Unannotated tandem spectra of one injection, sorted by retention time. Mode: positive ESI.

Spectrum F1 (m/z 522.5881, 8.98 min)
{"mz": [107.086,109.097,121.101,132.099,133.102,177.124,183.124,189.112,193.192,211.203,275.205,276.200,278.222,294.214,319.948,325.130,463.205,480.494,483.342,484.078,487.046,520.580],
 "intensity": [42,66,47,58,65,71,45,44,73,98,100,47,43,49,43,42,42,46,43,58,56,81]}

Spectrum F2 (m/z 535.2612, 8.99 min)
{"mz": [149.094,243.086,278.182,279.212,306.189,323.889,324.714,370.332,421.224,434.248,447.218,448.250,451.278,463.244,475.251,501.793,506.226,507.276,511.833,532.512,533.256,533.333],
 "intensity": [36,43,38,51,47,39,52,36,40,72,99,61,46,36,37,44,50,49,49,41,100,48]}

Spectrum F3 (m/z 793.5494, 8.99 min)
{"mz": [123.043,154.030,308.254,313.270,337.280,339.113,347.126,403.274,441.269,448.180,457.301,466.207,467.355,486.225,502.230,627.495,629.370,708.418,789.478,789.929,790.573,791.553],
 "intensity": [88,85,96,77,87,100,100,94,96,79,77,81,87,79,96,88,88,85,79,81,85,94]}

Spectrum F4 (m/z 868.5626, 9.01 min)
{"mz": [149.060,162.070,180.952,339.281,365.203,376.260,379.200,381.272,451.261,541.309,555.250,571.307,580.270,589.515,609.446,626.418,644.052,734.796,736.367,753.491,797.610,865.528],
 "intensity": [80,89,74,74,85,80,75,74,92,79,75,72,100,97,72,72,80,77,72,75,74,79]}

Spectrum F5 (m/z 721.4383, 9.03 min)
{"mz": [121.101,123.115,140.905,147.120,158.966,184.092,240.252,260.083,266.099,289.798,313.279,346.177,371.220,383.256,439.394,465.208,466.208,497.307,533.159,605.557,719.449,721.448],
 "intensity": [3,4,4,4,4,3,3,4,3,4,4,4,12,3,4,10,4,14,3,4,6,100]}

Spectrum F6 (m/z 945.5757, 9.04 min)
{"mz": [159.022,227.205,254.983,288.928,320.122,362.932,395.194,411.329,434.087,434.224,441.235,457.287,564.375,603.091,663.257,721.287,731.649,768.615,817.344,942.584,943.981,945.586],
 "intensity": [7,7,9,6,8,7,7,8,7,7,7,6,7,8,6,6,7,6,7,7,11,100]}

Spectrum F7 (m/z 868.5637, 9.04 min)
{"mz": [156.109,168.052,225.965,239.241,257.190,327.219,342.215,347.207,429.324,438.251,497.252,586.268,588.288,747.494,808.476,811.387,855.666,865.372,865.600,866.392,866.492,866.592],
 "intensity": [40,42,40,41,46,59,49,42,45,41,42,43,56,45,42,45,46,42,74,44,100,75]}

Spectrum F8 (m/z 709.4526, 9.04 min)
{"mz": [257.247,279.076,292.136,306.216,349.283,357.054,358.309,371.172,405.078,409.262,467.544,583.337,583.486,632.489,648.290,668.376,668.418,689.233,705.476,707.440,707.492,709.462],
 "intensity": [6,5,6,6,5,7,7,6,6,6,6,6,6,7,5,6,8,6,11,7,8,100]}

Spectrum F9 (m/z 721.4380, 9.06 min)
{"mz": [106.075,117.060,226.956,239.041,247.130,257.250,314.281,371.220,372.221,375.261,435.307,465.205,497.307,498.314,529.302,542.375,569.815,576.360,718.249,719.456,719.522,721.448],
 "intensity": [2,2,2,2,3,3,2,8,3,2,3,7,13,3,2,2,2,3,2,3,4,100]}

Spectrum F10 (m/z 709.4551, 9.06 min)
{"mz": [205.123,214.945,220.938,221.169,239.229,243.110,291.209,357.133,370.903,373.263,393.333,417.263,462.096,473.782,504.806,551.295,566.239,668.410,706.468,707.467,707.612,709.463],
 "intensity": [5,7,5,5,4,6,4,5,5,5,4,6,4,4,4,5,5,6,6,8,5,100]}

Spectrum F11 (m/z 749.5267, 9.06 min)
{"mz": [109.063,181.158,189.085,215.181,226.962,264.226,267.087,339.952,352.216,435.249,486.330,493.284,499.304,527.646,539.348,593.318,679.254,683.118,745.535,746.496,746.834,749.533],
 "intensity": [9,10,9,11,10,9,9,9,9,11,9,11,9,14,9,9,10,9,9,15,12,100]}

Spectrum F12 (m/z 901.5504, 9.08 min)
{"mz": [166.015,183.142,226.945,258.081,280.137,281.064,288.923,303.132,313.284,327.233,356.900,359.174,362.209,362.932,379.153,424.916,430.946,456.281,489.812,611.236,653.489,901.562],
 "intensity": [9,10,9,12,8,8,8,8,8,9,9,7,10,15,8,8,9,8,7,8,9,100]}

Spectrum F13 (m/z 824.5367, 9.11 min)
{"mz": [93.070,118.971,226.949,229.035,230.157,251.187,279.235,311.195,321.248,397.337,404.361,421.297,424.904,523.253,694.786,695.852,753.846,805.604,821.217,821.496,822.517,822.580],
 "intensity": [73,68,88,64,62,63,63,64,78,64,69,59,67,60,74,64,62,64,60,100,82,69]}

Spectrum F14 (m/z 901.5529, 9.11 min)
{"mz": [138.986,149.060,183.097,200.980,257.190,260.173,271.151,283.243,323.066,327.178,429.324,455.302,466.533,467.546,517.267,580.514,583.356,588.201,634.918,817.452,897.610,901.560],
 "intensity": [5,4,6,5,5,8,5,5,5,4,4,4,8,6,4,5,4,5,4,4,6,100]}

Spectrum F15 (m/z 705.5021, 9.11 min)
{"mz": [158.964,166.031,180.061,221.228,226.947,243.095,257.148,303.028,313.153,317.213,324.158,392.256,402.171,424.887,431.901,467.527,471.308,489.226,521.080,640.430,702.321,705.512],
 "intensity": [5,6,6,5,10,5,5,4,6,5,5,5,5,5,6,5,5,6,4,5,5,100]}

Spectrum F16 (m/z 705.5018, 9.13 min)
{"mz": [226.952,282.174,349.867,356.223,362.912,375.307,377.164,378.282,430.912,431.923,466.536,480.295,498.896,637.422,673.700,679.861,702.431,702.516,702.885,703.462,703.834,705.509],
 "intensity": [27,6,8,6,18,6,6,8,9,7,10,8,10,6,7,6,10,6,6,7,6,100]}

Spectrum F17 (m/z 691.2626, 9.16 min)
{"mz": [186.130,273.183,280.894,331.736,381.294,385.235,417.223,486.291,546.409,547.266,555.794,558.434,590.781,601.230,603.262,604.264,605.261,655.276,678.808,684.253,687.499,688.461],
 "intensity": [26,36,30,31,31,27,26,28,27,37,27,27,30,50,52,100,41,27,34,30,36,33]}

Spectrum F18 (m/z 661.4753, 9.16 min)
{"mz": [95.087,119.084,132.058,179.120,189.063,226.953,251.926,253.128,263.173,284.262,301.212,320.870,342.308,352.291,381.299,410.708,511.301,524.470,576.938,611.334,618.851,661.483],
 "intensity": [6,5,5,5,5,6,5,6,6,6,6,5,5,5,5,7,5,5,5,6,6,100]}

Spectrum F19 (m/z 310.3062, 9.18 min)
{"mz": [97.101,107.087,121.100,123.118,128.107,135.117,170.154,184.169,205.190,212.201,240.230,254.249,267.168,268.264,275.199,275.271,276.277,277.279,293.284,294.286,299.195,310.310],
 "intensity": [3,2,3,2,2,3,4,2,3,4,7,3,2,2,2,12,5,2,30,2,2,100]}

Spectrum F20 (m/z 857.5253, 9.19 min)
{"mz": [220.149,227.094,240.132,261.108,303.226,318.216,359.167,380.173,387.205,403.134,427.257,445.366,455.275,458.314,470.199,475.300,489.244,509.588,559.380,585.333,664.451,683.512],
 "intensity": [44,63,62,49,61,57,45,47,73,43,43,43,100,48,45,55,46,48,48,44,51,44]}

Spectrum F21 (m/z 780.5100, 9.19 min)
{"mz": [119.093,168.106,181.126,200.163,226.945,230.094,337.166,353.259,368.894,401.222,423.341,425.351,454.835,468.362,497.314,571.312,580.802,654.039,662.242,777.407,777.506,780.521],
 "intensity": [3,3,3,3,4,3,3,2,3,3,4,3,3,3,3,3,3,3,3,4,3,100]}

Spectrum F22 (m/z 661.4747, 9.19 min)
{"mz": [175.074,177.115,231.124,263.118,271.141,274.174,276.105,305.260,314.154,349.276,381.292,388.820,408.501,414.216,481.271,528.881,535.644,565.226,588.554,611.344,659.421,661.483],
 "intensity": [8,10,9,8,8,8,8,10,8,8,10,8,10,10,11,9,9,9,15,11,9,100]}

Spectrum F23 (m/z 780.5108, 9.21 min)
{"mz": [136.085,164.113,226.945,261.127,262.092,282.999,313.262,329.128,332.193,344.144,361.111,362.923,418.134,422.324,423.343,521.698,533.261,583.400,601.456,665.442,777.480,780.521],
 "intensity": [6,4,6,4,4,4,4,4,4,4,4,4,4,4,8,4,4,4,4,5,7,100]}

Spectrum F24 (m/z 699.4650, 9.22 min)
{"mz": [226.951,273.700,281.177,286.760,301.209,313.129,335.250,405.258,430.906,431.157,476.333,545.145,566.357,576.198,629.315,634.898,656.846,666.535,695.477,697.430,697.489,699.474],
 "intensity": [26,7,7,7,8,8,8,8,11,7,8,8,8,9,8,7,7,9,14,10,8,100]}

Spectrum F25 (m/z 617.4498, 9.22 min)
{"mz": [147.998,155.141,256.970,267.090,279.149,280.307,292.184,319.289,329.251,375.115,401.733,407.415,484.353,502.123,504.663,528.350,548.351,583.429,597.480,597.543,615.399,617.458],
 "intensity": [6,6,5,5,5,5,6,5,5,6,6,5,7,6,5,5,14,5,6,5,8,100]}

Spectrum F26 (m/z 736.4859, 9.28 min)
{"mz": [147.125,158.960,226.950,260.243,309.127,355.184,362.946,374.121,392.923,419.261,446.908,462.866,464.263,486.312,494.576,699.971,717.316,732.520,733.285,733.538,734.504,736.495],
 "intensity": [3,3,3,3,3,3,3,3,3,3,3,3,3,3,3,3,3,3,3,4,5,100]}

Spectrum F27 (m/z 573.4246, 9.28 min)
{"mz": [149.130,158.102,168.977,233.113,240.162,263.121,263.179,275.210,287.168,328.197,347.152,359.144,438.780,461.309,496.830,504.371,513.084,538.336,554.479,570.851,571.231,571.304],
 "intensity": [40,47,42,41,52,58,40,40,44,49,51,48,57,41,47,42,46,47,56,100,40,44]}

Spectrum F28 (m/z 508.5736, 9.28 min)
{"mz": [155.077,172.077,199.142,211.129,215.111,216.939,229.071,246.095,270.309,270.804,332.091,339.164,342.956,363.896,417.735,439.139,441.816,444.178,496.347,505.307,506.457,508.578],
 "intensity": [8,10,8,8,7,7,10,8,7,8,8,7,7,7,9,8,8,8,12,8,7,100]}

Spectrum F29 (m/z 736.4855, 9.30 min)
{"mz": [136.108,214.114,226.980,240.968,257.244,285.242,301.209,385.217,413.767,446.227,479.382,494.561,559.439,679.363,691.360,699.971,702.877,715.000,732.553,733.470,734.529,736.495],
 "intensity": [4,4,4,5,5,10,5,4,5,5,4,6,9,5,5,5,6,5,5,4,6,100]}

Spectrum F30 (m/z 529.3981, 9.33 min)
{"mz": [162.017,189.104,201.130,216.143,220.122,289.107,289.276,304.193,328.186,350.303,355.236,365.393,366.284,372.251,386.233,459.302,472.134,496.294,508.026,526.289,527.288,527.394],
 "intensity": [64,70,64,54,54,55,51,52,54,54,62,60,51,67,64,56,54,52,57,52,100,96]}

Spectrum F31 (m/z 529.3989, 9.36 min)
{"mz": [142.938,175.105,246.085,301.205,345.093,367.244,380.879,383.307,416.715,431.318,440.032,440.140,442.766,475.582,477.054,486.984,509.979,512.255,512.494,513.486,527.420,529.407],
 "intensity": [8,7,6,8,7,14,6,9,9,6,6,7,6,9,7,7,7,6,11,7,11,100]}

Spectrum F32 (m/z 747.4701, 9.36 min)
{"mz": [109.101,158.969,160.113,175.092,272.122,285.222,295.004,301.081,366.211,383.201,385.235,386.238,387.238,495.022,558.820,641.463,689.212,710.387,711.391,726.818,744.413,745.480],
 "intensity": [5,5,5,4,4,4,5,5,5,5,100,40,6,4,4,5,4,5,5,5,5,15]}

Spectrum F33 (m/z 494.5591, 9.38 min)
{"mz": [97.029,97.104,144.068,149.094,153.056,201.986,210.115,226.951,242.284,270.316,288.921,347.203,359.068,385.234,410.865,451.129,454.135,462.306,464.533,467.566,492.546,494.566],
 "intensity": [1,1,1,1,1,1,1,2,1,1,2,1,1,2,1,1,1,1,1,1,3,100]}

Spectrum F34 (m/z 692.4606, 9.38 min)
{"mz": [128.061,156.146,156.918,193.123,238.251,256.265,258.241,303.153,329.186,385.239,449.293,496.472,514.479,514.516,515.482,529.444,552.319,604.441,623.338,643.415,672.484,692.471],
 "intensity": [4,4,4,4,5,3,3,4,4,8,3,5,9,5,11,5,3,3,3,3,4,100]}

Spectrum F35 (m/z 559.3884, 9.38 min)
{"mz": [124.044,145.097,149.133,181.083,185.062,191.173,202.122,242.214,251.127,255.107,269.188,289.923,331.191,356.911,357.904,369.188,464.503,512.260,518.929,541.193,557.461,559.396],
 "intensity": [9,5,9,7,5,6,6,5,6,8,8,5,6,7,8,5,5,6,6,6,5,100]}

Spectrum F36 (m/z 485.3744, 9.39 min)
{"mz": [137.099,202.042,207.100,258.282,325.223,330.049,346.244,349.822,370.336,385.232,403.821,414.273,416.166,429.279,442.184,452.170,481.571,482.548,482.808,483.308,483.528,485.378],
 "intensity": [5,4,4,4,4,5,5,4,5,8,5,8,5,5,4,4,5,11,6,5,4,100]}

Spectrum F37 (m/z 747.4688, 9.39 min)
{"mz": [120.076,130.071,133.990,169.795,216.925,242.915,255.129,273.216,287.122,287.171,301.133,341.156,356.197,385.234,386.238,387.247,430.426,439.343,466.536,698.258,731.568,745.491],
 "intensity": [5,4,4,4,4,5,4,4,4,5,4,5,4,100,31,6,4,5,4,4,4,10]}

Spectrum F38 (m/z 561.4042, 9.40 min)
{"mz": [164.070,191.107,221.116,235.180,240.258,267.155,288.922,331.190,333.204,334.195,343.233,361.145,410.833,411.242,424.905,520.176,528.336,555.074,558.369,559.293,559.396,559.516],
 "intensity": [4,4,6,3,4,3,6,4,6,3,3,4,4,3,3,3,4,4,3,3,100,4]}

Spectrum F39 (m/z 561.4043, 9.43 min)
{"mz": [90.981,117.067,177.117,190.131,191.071,218.928,221.115,278.298,288.924,291.197,317.173,333.204,335.222,356.914,422.797,515.797,524.506,533.757,558.963,559.280,559.395,561.411],
 "intensity": [1,1,1,1,1,1,1,1,1,2,1,3,2,1,1,1,1,1,1,1,8,100]}

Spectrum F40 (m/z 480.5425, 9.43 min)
{"mz": [165.037,213.079,214.135,240.159,256.304,279.188,291.056,318.234,362.917,385.269,386.234,410.777,411.321,434.128,439.197,440.140,445.022,445.786,457.274,461.368,463.391,480.549],
 "intensity": [7,9,7,7,10,8,9,9,7,10,7,8,8,10,9,8,7,8,9,7,9,100]}

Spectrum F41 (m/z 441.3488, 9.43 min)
{"mz": [111.114,285.216,329.258,330.320,345.274,357.148,368.805,371.159,374.991,395.277,399.227,423.350,427.347,438.384,439.315,439.500,441.355],
 "intensity": [6,6,7,6,5,7,6,6,7,6,6,5,6,8,5,4,100]}

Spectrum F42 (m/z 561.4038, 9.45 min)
{"mz": [135.084,195.147,207.174,221.112,226.948,284.185,288.925,289.184,293.181,335.218,355.293,377.891,424.913,434.319,475.360,479.892,525.787,532.434,556.404,559.322,559.394,561.410],
 "intensity": [3,3,3,3,2,2,4,2,3,8,2,3,2,3,2,3,2,2,3,3,12,100]}

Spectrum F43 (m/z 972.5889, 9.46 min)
{"mz": [158.966,217.139,226.951,233.833,235.159,239.253,326.182,387.150,392.158,409.289,422.151,445.341,566.888,604.827,625.387,646.397,825.499,872.506,874.488,901.361,969.680,972.602],
 "intensity": [7,8,16,8,8,8,7,8,10,8,8,9,8,8,8,8,8,10,9,9,9,100]}

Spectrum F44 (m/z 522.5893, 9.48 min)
{"mz": [95.085,110.109,119.091,123.078,137.132,180.061,193.192,195.136,226.962,235.171,240.280,243.175,270.313,275.198,277.210,363.141,371.133,386.203,454.916,520.358,520.589,522.595],
 "intensity": [7,5,4,5,4,5,4,5,6,5,5,5,9,6,6,4,5,4,4,4,5,100]}

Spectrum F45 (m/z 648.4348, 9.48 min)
{"mz": [229.108,233.116,239.137,274.217,297.185,313.266,342.054,348.250,379.242,414.836,433.180,437.411,475.298,512.882,526.271,537.326,560.256,595.808,645.359,646.449,646.853,648.444],
 "intensity": [6,5,5,5,5,5,6,5,6,5,7,5,5,5,6,5,5,5,5,8,5,100]}

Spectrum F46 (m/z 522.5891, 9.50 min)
{"mz": [52.000,142.941,163.121,174.067,194.911,236.091,237.236,267.168,270.318,275.137,275.202,277.210,327.978,365.218,402.966,406.152,443.248,446.337,458.160,520.240,520.585,522.596],
 "intensity": [4,3,5,3,4,3,3,3,3,3,3,4,3,4,3,4,4,3,3,4,6,100]}

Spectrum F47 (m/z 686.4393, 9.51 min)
{"mz": [142.088,158.962,173.133,226.956,237.119,302.204,333.191,399.244,428.900,467.196,469.806,521.271,523.095,600.870,611.477,647.414,651.416,669.251,683.419,683.973,684.468,686.449],
 "intensity": [9,9,10,8,8,9,9,10,10,8,8,8,9,8,9,9,9,9,12,14,15,100]}

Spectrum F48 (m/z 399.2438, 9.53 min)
{"mz": [86.098,176.054,189.019,200.045,218.181,261.146,265.956,289.913,310.223,330.324,333.169,333.282,336.687,359.846,363.194,377.245,397.200,397.233,397.292,397.327,397.413,399.249],
 "intensity": [4,4,5,5,4,4,4,4,4,5,4,4,6,6,4,4,4,5,13,16,6,100]}

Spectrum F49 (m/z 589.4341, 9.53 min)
{"mz": [187.109,223.126,241.190,295.223,315.203,332.831,333.207,336.928,337.326,344.059,345.119,388.851,401.218,430.917,449.339,455.277,475.200,525.349,567.257,587.271,587.409,589.440],
 "intensity": [6,7,9,7,7,7,18,7,7,8,6,7,7,7,7,7,7,7,7,7,26,100]}

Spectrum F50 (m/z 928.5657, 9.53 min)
{"mz": [215.044,216.140,234.196,281.095,297.041,332.258,354.045,388.063,393.132,395.159,453.177,533.026,653.118,714.470,739.449,747.690,799.409,875.489,909.390,924.622,926.137,928.579],
 "intensity": [5,8,6,5,6,6,5,5,5,5,5,5,6,5,5,5,5,6,6,6,5,100]}

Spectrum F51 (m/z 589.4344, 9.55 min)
{"mz": [142.941,149.096,178.099,184.887,196.116,238.226,242.124,269.835,315.204,333.205,334.212,371.175,376.704,493.266,516.326,521.323,523.285,554.366,555.339,557.353,587.402,589.441],
 "intensity": [6,6,7,7,7,6,6,7,6,21,6,6,7,6,6,6,6,7,6,6,25,100]}

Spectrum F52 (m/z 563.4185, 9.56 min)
{"mz": [127.090,158.970,242.165,246.226,288.928,289.185,305.166,308.886,313.192,333.203,338.226,347.137,412.392,430.921,449.246,464.340,512.017,525.295,545.428,561.365,561.411,561.480],
 "intensity": [20,23,21,21,21,26,24,25,20,21,25,27,21,22,23,23,25,26,25,25,100,35]}

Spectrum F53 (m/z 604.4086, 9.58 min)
{"mz": [177.054,237.079,238.902,239.149,250.006,262.066,277.177,288.133,320.856,330.906,349.205,351.152,351.223,400.250,509.178,570.361,574.307,582.894,601.427,602.416,602.513,604.416],
 "intensity": [7,6,7,6,7,7,6,7,6,7,6,6,6,6,7,9,6,6,16,13,11,100]}

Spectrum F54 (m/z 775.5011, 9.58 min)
{"mz": [158.965,207.020,213.128,226.948,233.173,242.918,262.927,263.240,264.242,282.283,293.164,399.250,400.253,416.247,508.577,531.291,547.465,565.268,739.485,742.540,771.582,773.576],
 "intensity": [8,9,7,10,7,7,9,8,7,9,7,100,40,9,8,8,7,9,7,7,9,9]}

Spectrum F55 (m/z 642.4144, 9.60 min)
{"mz": [91.034,144.073,227.108,256.090,263.126,263.156,283.266,302.256,320.862,363.125,383.333,398.230,562.508,609.259,614.308,623.502,639.402,639.901,639.951,640.404,640.438,642.424],
 "intensity": [8,8,8,9,12,8,9,9,8,9,8,8,8,11,8,8,9,8,8,11,21,100]}

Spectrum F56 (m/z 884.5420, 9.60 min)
{"mz": [149.157,203.087,226.066,272.979,277.213,301.215,301.996,337.140,337.191,371.128,391.169,399.242,508.577,509.589,512.408,523.307,695.429,696.449,880.328,881.566,882.581,884.550],
 "intensity": [5,4,5,5,5,5,5,5,5,6,5,5,8,8,5,5,8,6,5,4,6,100]}

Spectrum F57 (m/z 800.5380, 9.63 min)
{"mz": [207.140,226.950,278.225,303.256,340.281,355.187,421.235,424.886,429.194,447.910,624.513,625.517,625.585,638.869,690.491,759.971,762.485,764.492,796.495,796.546,797.571,800.544],
 "intensity": [4,5,4,4,6,4,4,4,5,4,38,18,4,4,4,4,4,4,5,4,4,100]}

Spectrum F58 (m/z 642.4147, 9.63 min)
{"mz": [119.095,158.971,211.082,262.908,263.128,274.085,280.147,317.223,372.225,377.214,404.308,506.282,524.779,588.369,620.380,622.895,626.252,629.079,639.406,639.934,640.363,642.418],
 "intensity": [15,15,17,13,13,16,12,13,13,12,14,13,14,13,17,18,13,13,17,15,15,100]}

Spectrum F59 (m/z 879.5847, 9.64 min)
{"mz": [169.096,216.140,217.146,218.154,226.952,293.276,305.235,379.133,400.247,443.226,445.285,501.342,506.425,508.599,522.604,666.411,670.429,686.601,695.424,785.582,834.507,876.509],
 "intensity": [31,95,100,42,51,28,37,30,39,29,33,29,29,48,29,33,39,35,40,29,42,35]}

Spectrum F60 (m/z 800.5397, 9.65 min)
{"mz": [199.024,243.181,340.278,366.237,398.292,399.245,429.777,430.367,520.611,581.487,606.512,607.514,624.516,625.520,626.523,627.534,667.541,689.501,712.181,797.953,798.041,800.548],
 "intensity": [1,1,1,1,1,1,1,1,1,1,2,1,18,8,2,1,1,2,1,1,1,100]}

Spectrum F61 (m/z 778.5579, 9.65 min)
{"mz": [252.268,264.268,265.255,266.254,282.278,283.277,300.288,302.265,340.276,399.250,400.252,401.255,548.503,566.512,584.523,585.524,602.534,603.535,604.537,760.557,761.559,778.567],
 "intensity": [4,15,5,5,27,7,10,3,4,100,43,7,4,6,14,6,52,20,6,4,4,26]}

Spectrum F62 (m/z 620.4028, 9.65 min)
{"mz": [133.088,173.091,175.147,249.260,351.223,375.118,392.137,397.198,408.774,424.914,475.338,537.011,581.367,584.509,601.508,609.928,617.397,617.446,618.418,618.431,618.775,620.408],
 "intensity": [4,5,4,4,5,4,4,4,6,5,4,5,4,4,5,4,6,8,11,5,6,100]}

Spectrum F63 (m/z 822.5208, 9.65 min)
{"mz": [121.974,158.964,179.151,185.894,203.186,219.098,220.999,279.161,399.253,450.338,462.214,472.902,489.503,511.268,596.296,641.416,641.951,762.111,804.524,805.525,819.568,822.529],
 "intensity": [10,11,8,11,10,10,9,11,17,9,9,13,9,9,20,9,11,8,17,10,9,100]}

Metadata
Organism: Cyanobacteria
Instrument: maXis
Preparation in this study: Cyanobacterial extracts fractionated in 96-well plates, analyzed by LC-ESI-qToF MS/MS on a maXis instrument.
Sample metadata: method: LC-ESI-qToF MS/MS, maXis
Study: Cyanobacteria
Repository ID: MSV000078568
